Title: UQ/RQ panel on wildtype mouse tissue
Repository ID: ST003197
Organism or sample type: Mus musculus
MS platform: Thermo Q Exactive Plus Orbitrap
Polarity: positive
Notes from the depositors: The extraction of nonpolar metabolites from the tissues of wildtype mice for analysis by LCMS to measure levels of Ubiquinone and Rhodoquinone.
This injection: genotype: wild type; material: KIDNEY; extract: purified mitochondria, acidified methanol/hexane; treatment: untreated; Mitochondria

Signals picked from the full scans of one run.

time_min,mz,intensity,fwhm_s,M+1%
4.95,821.608,5.7e4,8,-
4.95,960.748,5.3e4,15,-
4.95,897.728,5.3e4,7,-
4.95,938.766,4.0e4,4,-
4.95,796.540,3.9e4,2,-
4.95,964.816,3.9e4,4,-
4.95,777.571,3.9e4,22,-
4.95,924.776,3.7e4,7,-
4.96,962.772,4.9e4,9,-
4.96,696.654,4.3e4,6,-
4.96,817.677,4.1e4,4,-
4.96,875.708,3.6e4,5,-
4.97,609.598,1.3e5,15,-
4.97,654.649,9.4e4,5,44
4.97,686.644,6.6e4,3,62
4.97,906.840,4.6e4,12,56
4.97,959.734,4.1e4,12,-
4.98,913.708,6.5e4,6,-
4.98,733.628,5.4e4,3,-
4.98,804.701,4.5e4,9,62
4.99,864.272,4.9e4,4,-
5.00,718.667,5.0e4,4,-
5.00,804.691,4.1e4,4,68
5.01,711.552,1.0e5,4,-
5.01,830.695,5.9e4,10,-
5.01,757.597,5.4e4,10,-
5.01,778.680,5.4e4,6,-
5.01,813.662,5.1e4,2,-
5.01,970.770,3.8e4,9,57
5.01,659.512,3.8e4,5,-
5.01,642.509,3.6e4,6,-
5.02,685.539,1.5e5,4,-
5.02,701.513,1.2e5,4,70
5.02,750.405,1.0e5,4,50
5.02,708.616,7.3e4,4,36
5.02,857.696,6.6e4,9,-
5.02,727.515,6.6e4,5,-
5.02,726.630,5.8e4,9,-
5.03,613.619,1.2e5,14,-
5.03,944.752,6.0e4,10,-
5.03,600.470,5.0e4,51,-
5.03,752.662,4.3e4,8,-
5.04,937.749,1.5e5,4,-
5.04,832.567,1.2e5,15,-
5.04,909.712,1.0e5,22,-
5.04,831.574,9.1e4,5,-
5.04,878.746,7.4e4,5,-
5.04,839.673,6.8e4,10,-
5.04,813.649,5.7e4,7,-
5.04,764.695,3.8e4,8,-
5.05,631.112,1.5e5,3,53
5.05,938.772,1.4e5,4,44
5.05,885.727,1.3e5,10,-
5.05,865.688,1.1e5,9,76
5.05,789.507,7.7e4,17,-
5.05,652.640,7.6e4,17,-
5.05,877.732,7.1e4,6,-
5.05,908.735,6.9e4,12,-
5.05,927.740,6.7e4,7,-
5.05,932.797,6.6e4,5,-
5.05,926.747,6.4e4,7,-
5.05,790.529,6.3e4,5,-
5.05,930.752,6.0e4,9,-
5.05,656.630,5.1e4,5,-
5.05,774.425,5.1e4,10,-
5.05,846.747,5.0e4,4,-
5.05,769.548,4.9e4,17,-
5.05,880.754,4.5e4,6,-
5.05,929.739,4.4e4,6,-
5.05,736.681,4.3e4,6,50
5.05,731.568,4.2e4,3,-
5.05,610.393,3.9e4,4,-
5.05,678.639,3.8e4,8,-
5.05,977.717,3.7e4,8,-
5.05,818.466,3.7e4,30,-
5.06,674.638,1.6e5,5,50
5.06,858.712,1.2e5,7,62
5.06,906.785,1.0e5,2,-
5.06,889.679,8.0e4,4,58
5.06,851.723,7.3e4,6,83
5.06,834.726,6.4e4,9,-
5.06,696.645,5.4e4,7,52
5.06,922.751,5.1e4,7,-
5.06,863.659,5.0e4,7,-
5.06,780.698,4.9e4,17,-
5.06,872.717,4.8e4,6,-
5.06,924.773,4.0e4,7,-
5.07,860.740,1.4e5,8,-
5.07,642.603,6.8e4,4,45
5.07,902.701,6.6e4,6,62
5.07,861.725,6.3e4,8,-
5.07,832.706,6.2e4,4,-
5.07,805.550,3.8e4,14,-
5.07,600.612,3.6e4,18,-
5.08,740.641,1.5e5,4,54
5.08,884.729,1.4e5,6,-
5.08,740.519,1.2e5,10,-
5.08,745.593,9.5e4,4,61
5.08,856.701,8.8e4,7,-
5.08,825.694,6.9e4,9,-
5.08,904.768,6.6e4,9,-
5.08,743.523,6.3e4,8,-
5.08,794.686,6.1e4,4,-
5.08,806.699,6.0e4,7,59
5.08,772.634,5.5e4,4,-
5.08,933.682,5.5e4,7,-
5.08,874.752,4.7e4,6,-
5.08,871.723,4.2e4,6,-
5.08,736.691,3.7e4,4,-
5.08,855.703,3.7e4,4,-
5.10,741.524,1.3e5,9,-
5.10,812.631,1.0e5,10,-
5.10,798.635,8.8e4,6,51
5.10,648.855,8.6e4,7,49
5.10,936.767,8.3e4,5,-
5.10,916.705,6.5e4,9,-
5.10,716.542,4.5e4,16,-
5.10,854.714,3.9e4,8,-
5.10,799.474,3.6e4,7,82
5.11,648.403,9.9e4,6,40
5.11,693.683,9.2e4,6,-
5.11,773.440,8.3e4,17,-
5.11,751.550,5.8e4,6,-
5.11,630.402,5.8e4,6,57
5.11,834.228,4.5e4,4,-
5.12,686.586,1.5e5,7,47
5.12,742.522,1.2e5,9,-
5.12,752.519,1.2e5,14,39
5.12,732.673,5.5e4,4,59
5.12,748.543,4.6e4,19,-
5.12,687.394,4.5e4,20,-
5.12,669.427,4.2e4,7,-
5.12,967.762,4.2e4,6,-
5.12,775.573,3.7e4,14,-
5.13,690.638,4.7e4,7,-
5.15,818.613,1.1e5,5,-
5.15,883.689,7.4e4,14,-
5.15,836.592,6.8e4,18,49
5.15,804.552,5.6e4,18,-
5.16,815.679,8.6e4,12,-
5.16,881.671,3.8e4,3,-
5.17,838.608,9.7e4,4,-
5.18,908.698,6.9e4,6,-
5.18,897.741,5.4e4,6,-
5.18,934.707,5.3e4,13,-
5.18,611.617,4.7e4,4,-
5.18,872.734,4.2e4,5,-
5.18,945.719,4.1e4,4,-
5.18,962.763,3.9e4,7,71
5.18,698.556,3.8e4,3,-
5.18,965.716,3.8e4,6,-
5.18,946.709,3.7e4,6,-
5.19,863.746,1.1e5,6,-
5.19,610.606,9.9e4,11,-
5.19,935.718,7.2e4,13,-
5.19,928.751,6.9e4,5,73
5.19,837.736,6.1e4,6,-
5.19,736.656,5.3e4,3,-
5.19,755.554,5.1e4,4,-
5.19,756.547,4.5e4,22,-
5.19,810.722,3.7e4,12,-
5.20,713.566,9.4e4,4,-
5.20,729.552,9.0e4,5,-
5.20,806.700,4.3e4,5,-
5.21,812.642,4.8e4,7,-
5.22,884.731,1.4e5,15,-
5.22,749.548,1.1e5,4,69
5.22,858.716,9.8e4,11,-
5.22,842.701,9.5e4,18,-
5.22,634.454,7.5e4,23,-
5.22,832.730,6.5e4,4,-
5.22,790.536,5.9e4,11,-
5.22,688.645,4.6e4,3,-
5.22,780.690,4.1e4,9,60
5.22,689.645,3.6e4,6,-
5.23,620.438,1.4e5,289,44
5.23,796.541,4.6e4,22,41
5.23,767.532,4.6e4,18,-
5.23,922.735,4.4e4,6,-
5.24,703.527,6.7e4,6,-
5.24,935.700,5.7e4,4,-
5.24,882.692,5.6e4,7,-
5.24,625.637,4.6e4,6,-
5.24,971.745,3.9e4,3,-
5.25,907.685,1.1e5,9,-
5.25,687.551,1.1e5,2,-
5.25,941.730,9.7e4,14,-
5.25,933.693,7.5e4,12,-
5.25,966.759,7.1e4,5,-
5.25,710.626,6.4e4,6,37
5.25,704.521,4.8e4,10,-
5.25,877.725,3.8e4,5,-
5.26,827.701,1.4e5,4,-
5.26,684.625,7.4e4,4,45
5.26,936.750,6.6e4,9,-
5.26,657.594,3.7e4,3,-
5.27,658.611,1.2e5,6,56
5.27,879.756,1.1e5,9,85
5.27,813.662,8.0e4,7,-
5.27,611.605,4.0e4,28,-
